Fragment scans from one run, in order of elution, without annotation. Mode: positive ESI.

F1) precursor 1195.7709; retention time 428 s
over 10%: 1121.031 / 1121.365 / 1121.703 / 1184.058 / 1184.393 / 1184.725 / 1190.072
up to 10%: 289.152 / 1088.346 / 1140.378 / 1174.267 / 1178.384 / 1178.719 / 1190.401

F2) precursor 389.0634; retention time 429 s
over 10%: 116.968 / 195.037 / 371.056
up to 10%: 134.979 / 389.066

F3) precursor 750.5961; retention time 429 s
over 10%: 184.074 / 314.276 / 553.509 / 750.589
up to 10%: 185.077 / 186.079 / 313.274 / 315.281 / 342.305 / 361.278 / 364.261 / 387.289 / 390.276 / 551.498 / 552.507 / 570.515 / 571.513 / 609.526 / 732.547

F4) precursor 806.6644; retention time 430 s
over 10%: 262.254 / 608.578 / 626.587 / 748.587 / 788.641
up to 10%: 184.074 / 264.270 / 644.598

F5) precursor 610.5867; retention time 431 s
over 10%: 59.063 / 264.269 / 575.491 / 592.566 / 610.586
up to 10%: 311.260 / 312.262 / 313.265 / 338.280 / 339.280 / 534.525 / 552.536 / 574.557 / 593.507

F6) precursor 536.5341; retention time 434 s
over 10%: 264.268 / 265.273 / 266.276 / 536.530
up to 10%: 252.267 / 253.270 / 282.281 / 283.284 / 284.287 / 506.524 / 518.504 / 518.522

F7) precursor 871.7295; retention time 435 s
over 10%: 574.554 / 592.566 / 686.616 / 754.615 / 772.625 / 813.611 / 871.726
up to 10%: 264.269 / 562.556

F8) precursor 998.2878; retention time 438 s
over 10%: 355.069 / 371.103 / 429.089 / 445.122 / 963.250 / 998.284
up to 10%: 221.081 / 223.065 / 266.999 / 281.051 / 297.085 / 341.020 / 415.034 / 503.109 / 519.148 / 577.111 / 774.601

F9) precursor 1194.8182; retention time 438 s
over 10%: 841.414 / 897.477 / 1194.810
up to 10%: 563.227 / 619.289 / 675.352 / 729.289 / 731.414 / 785.351 / 787.475 / 843.538 / 899.600 / 953.539 / 1009.598 / 1190.977

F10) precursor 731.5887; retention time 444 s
over 10%: 184.073 / 339.289 / 340.293 / 341.295 / 342.298 / 390.277 / 391.279 / 392.282 / 393.286 / 588.542 / 589.547 / 590.554
up to 10%: 463.300 / 464.307 / 465.309 / 713.559

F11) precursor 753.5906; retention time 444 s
over 10%: 361.274 / 362.278 / 392.292 / 393.296 / 485.283 / 612.543
up to 10%: 203.179 / 294.316 / 295.318 / 307.301 / 308.305 / 484.282 / 611.541 / 735.552

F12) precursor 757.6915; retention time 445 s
over 10%: 264.268 / 265.272 / 559.563 / 576.571 / 577.572 / 595.585 / 739.623
up to 10%: 282.280 / 547.563 / 558.560 / 561.578

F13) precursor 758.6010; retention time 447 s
over 10%: 264.270 / 265.273 / 560.566 / 577.575 / 578.578 / 740.631
up to 10%: 184.074 / 266.276 / 576.572 / 596.588

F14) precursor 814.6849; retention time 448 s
over 10%: 184.074 / 738.623 / 814.683
up to 10%: 59.063 / 185.076 / 186.078 / 264.270 / 558.557 / 576.573 / 594.584 / 754.502 / 756.633 / 796.658 / 812.076

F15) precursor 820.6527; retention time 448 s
over 10%: 184.074 / 762.600 / 820.641
up to 10%: 635.586

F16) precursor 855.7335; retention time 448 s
over 10%: 264.269 / 576.573 / 738.621 / 756.629 / 855.739
up to 10%: 558.557 / 797.620

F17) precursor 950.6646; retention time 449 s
over 10%: 195.037 / 576.583 / 738.618 / 756.641 / 950.662
up to 10%: 116.966 / 264.267 / 264.289 / 558.567 / 560.580 / 615.496 / 756.619 / 756.674 / 762.627 / 890.597

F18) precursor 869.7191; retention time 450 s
over 10%: 184.074 / 207.998 / 811.668 / 869.717
up to 10%: 662.618 / 684.595

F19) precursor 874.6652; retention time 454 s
over 10%: 688.629 / 689.636
up to 10%: 687.629

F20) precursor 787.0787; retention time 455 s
over 10%: 184.074 / 264.268 / 588.570 / 606.582 / 768.632 / 769.639 / 787.080
up to 10%: 185.077 / 576.572 / 589.578 / 590.586 / 607.586 / 624.600 / 762.599 / 763.604 / 784.585

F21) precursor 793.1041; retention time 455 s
over 10%: 184.073 / 185.076 / 186.078 / 262.253 / 263.258 / 264.268 / 265.269 / 605.549 / 606.547 / 607.556 / 608.548 / 612.594 / 613.599 / 734.562 / 735.595 / 789.620 / 793.110
up to 10%: 187.080 / 651.549 / 652.537 / 775.624 / 790.606

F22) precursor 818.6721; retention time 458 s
over 10%: 184.075 / 621.601 / 633.582 / 638.607 / 639.612 / 656.621 / 760.586 / 801.661

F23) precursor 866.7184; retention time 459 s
over 10%: 790.652 / 866.717
up to 10%: 59.063 / 184.073 / 262.051 / 262.253 / 264.269 / 610.591 / 628.602 / 646.613 / 681.576 / 808.664

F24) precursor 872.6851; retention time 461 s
over 10%: 687.627 / 814.633

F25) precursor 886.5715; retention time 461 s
over 10%: 701.643
up to 10%: 666.640 / 687.626 / 826.561

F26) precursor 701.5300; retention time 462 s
over 10%: 59.063 / 701.536
up to 10%: 648.608

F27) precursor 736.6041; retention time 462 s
over 10%: 184.075 / 185.076 / 439.343 / 465.358 / 491.368 / 493.390 / 547.477
up to 10%: 155.107 / 178.995 / 186.083 / 369.367 / 431.278 / 491.403 / 595.540 / 595.565 / 701.563 / 719.545 / 719.558

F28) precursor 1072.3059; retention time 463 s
over 10%: 355.070 / 371.102 / 429.089 / 445.120 / 1037.268 / 1072.305
up to 10%: 221.086 / 223.063 / 267.001 / 281.052 / 297.084 / 341.020 / 415.038 / 503.106 / 519.138 / 577.121 / 799.183 / 815.207

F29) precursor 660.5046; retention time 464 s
over 10%: 287.239 / 339.290 / 361.274 / 483.385 / 625.468 / 625.517 / 643.525
up to 10%: 117.038 / 203.179 / 269.227 / 285.170 / 643.477

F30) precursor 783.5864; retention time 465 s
over 10%: 264.269 / 265.273 / 591.590 / 602.586 / 603.589 / 605.605 / 621.601
up to 10%: 252.268 / 253.271 / 620.597

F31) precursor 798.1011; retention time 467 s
over 10%: 262.253 / 264.270 / 599.594 / 602.585 / 604.610 / 617.604 / 779.651 / 780.657 / 798.103
up to 10%: 252.269 / 263.256 / 590.593 / 616.594 / 620.579 / 620.607

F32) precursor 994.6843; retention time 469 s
over 10%: 195.036 / 782.648 / 994.691
up to 10%: 116.968 / 602.586 / 620.595 / 800.668

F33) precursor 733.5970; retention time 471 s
over 10%: 339.289 / 340.293 / 341.296 / 342.299 / 392.293 / 393.295 / 394.299 / 395.302 / 590.559 / 591.564 / 592.568
up to 10%: 184.073 / 308.304 / 309.305 / 463.300 / 464.305 / 465.306 / 715.572

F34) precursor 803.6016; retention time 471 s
over 10%: 184.074 / 604.591 / 605.595 / 622.604 / 623.609 / 641.625 / 785.659
up to 10%: 264.269 / 265.272 / 266.276 / 603.589 / 621.600

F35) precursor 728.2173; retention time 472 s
over 10%: 339.290 / 390.277 / 587.542
up to 10%: 292.302 / 462.298

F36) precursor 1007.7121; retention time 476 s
over 10%: 184.074 / 813.682 / 1007.711

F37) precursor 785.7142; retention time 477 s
over 10%: 264.269 / 265.273 / 587.595 / 604.602 / 605.604 / 623.616 / 767.654
up to 10%: 282.280 / 575.595 / 586.592 / 589.611

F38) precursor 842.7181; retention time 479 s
over 10%: 604.602 / 766.654 / 842.716
up to 10%: 59.063 / 264.270 / 586.591 / 622.614 / 784.663 / 824.684

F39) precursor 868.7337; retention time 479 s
over 10%: 630.617 / 792.670 / 810.680 / 868.730
up to 10%: 59.063 / 264.269 / 612.605 / 648.625

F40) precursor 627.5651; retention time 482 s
over 10%: 59.063 / 339.291 / 627.563
up to 10%: 313.277 / 353.270 / 354.267 / 354.283 / 355.288 / 356.292 / 522.463 / 550.477 / 577.522 / 609.623

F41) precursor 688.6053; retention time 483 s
over 10%: 313.273 / 341.305 / 579.535 / 653.570 / 671.570 / 688.597
up to 10%: 342.309 / 387.312 / 415.341

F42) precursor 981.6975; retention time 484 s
over 10%: 184.074 / 787.667 / 981.696

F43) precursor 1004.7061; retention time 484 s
over 10%: 195.037 / 630.618 / 792.666 / 810.675 / 1004.705
up to 10%: 116.968 / 262.253 / 612.606 / 648.627 / 810.607

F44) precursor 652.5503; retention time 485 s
over 10%: 264.268 / 355.286 / 379.286 / 381.300 / 407.317 / 547.469 / 575.503 / 616.601 / 634.616 / 652.548
up to 10%: 339.294 / 353.270 / 409.333 / 604.605

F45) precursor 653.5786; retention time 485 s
over 10%: 59.063 / 264.270 / 265.273 / 355.286 / 356.290 / 379.282 / 380.289 / 381.300 / 382.302 / 407.318 / 408.324 / 548.477 / 576.503 / 605.597 / 617.601 / 635.611
up to 10%: 253.276 / 313.276 / 353.274 / 354.273 / 634.625 / 636.549

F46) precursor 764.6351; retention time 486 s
over 10%: 465.357 / 493.386 / 575.500 / 764.635
up to 10%: 184.073 / 467.372 / 491.373 / 579.534 / 747.614

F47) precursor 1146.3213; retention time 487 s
over 10%: 355.071 / 371.101 / 429.089 / 445.121 / 1111.289 / 1146.322
up to 10%: 221.085 / 266.997 / 281.050 / 297.079 / 341.018 / 389.114 / 415.039 / 503.105 / 519.131 / 577.126 / 593.153 / 815.219 / 835.680 / 836.150 / 889.211 / 1095.245

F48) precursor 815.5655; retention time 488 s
over 10%: 184.073 / 185.075 / 617.604 / 635.616 / 780.668 / 797.667 / 798.679 / 813.078
up to 10%: 124.999 / 195.035 / 264.268 / 265.271 / 618.616 / 634.613 / 653.638

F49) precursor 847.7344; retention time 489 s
over 10%: 184.073 / 650.641 / 661.610 / 662.614 / 668.652 / 789.680 / 830.701

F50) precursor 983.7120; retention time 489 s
over 10%: 184.073 / 789.681 / 983.705
up to 10%: 789.604

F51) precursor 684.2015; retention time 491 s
over 10%: 341.018 / 355.070 / 429.089 / 684.201
up to 10%: 147.065 / 207.034 / 221.084 / 266.996 / 281.054 / 295.102 / 400.976 / 475.009 / 489.053 / 682.001

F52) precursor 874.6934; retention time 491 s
over 10%: 689.642 / 816.647
up to 10%: 184.074

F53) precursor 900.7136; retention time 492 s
over 10%: 184.073 / 715.660 / 842.661 / 900.718

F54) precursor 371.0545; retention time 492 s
over 10%: 116.970 / 195.036 / 268.270 / 268.947 / 329.000 / 371.052
up to 10%: 59.064

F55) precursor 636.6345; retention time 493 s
over 10%: 264.269 / 618.617 / 636.630
up to 10%: 282.280 / 600.612

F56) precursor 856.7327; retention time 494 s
over 10%: 618.614 / 780.669 / 838.701 / 856.732
up to 10%: 59.063 / 252.268 / 264.269 / 282.279 / 384.381 / 600.607 / 630.612 / 632.630 / 636.630 / 648.623 / 657.634 / 658.636 / 659.595 / 675.641 / 676.650 / 694.669 / 798.680 / 810.678

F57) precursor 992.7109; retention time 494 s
over 10%: 195.036 / 618.617 / 780.669 / 798.676 / 992.707
up to 10%: 264.268 / 600.603 / 632.626 / 636.634 / 650.627 / 703.667 / 811.687 / 974.738

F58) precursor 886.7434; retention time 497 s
over 10%: 648.627 / 810.680 / 886.739
up to 10%: 59.064 / 264.270 / 618.616 / 630.617 / 828.687 / 883.898

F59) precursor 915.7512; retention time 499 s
over 10%: 630.617 / 648.628 / 810.682 / 828.692 / 915.756
up to 10%: 264.270 / 618.617 / 816.649

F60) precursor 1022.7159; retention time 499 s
over 10%: 195.037 / 810.678 / 1022.720
up to 10%: 116.969 / 630.617 / 648.629 / 828.690

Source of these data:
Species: Mus musculus
Strain: BTBR
Material: sciatic nerve
Genotype: ob/+ heterozygote
Time: 36 weeks of age
Treatment: control diet
Method: QTOF positive mode
Dataset: Metabolomics Workbench ST000780 - GNPS - High fat diet and sciatic nerves functions
Keywords: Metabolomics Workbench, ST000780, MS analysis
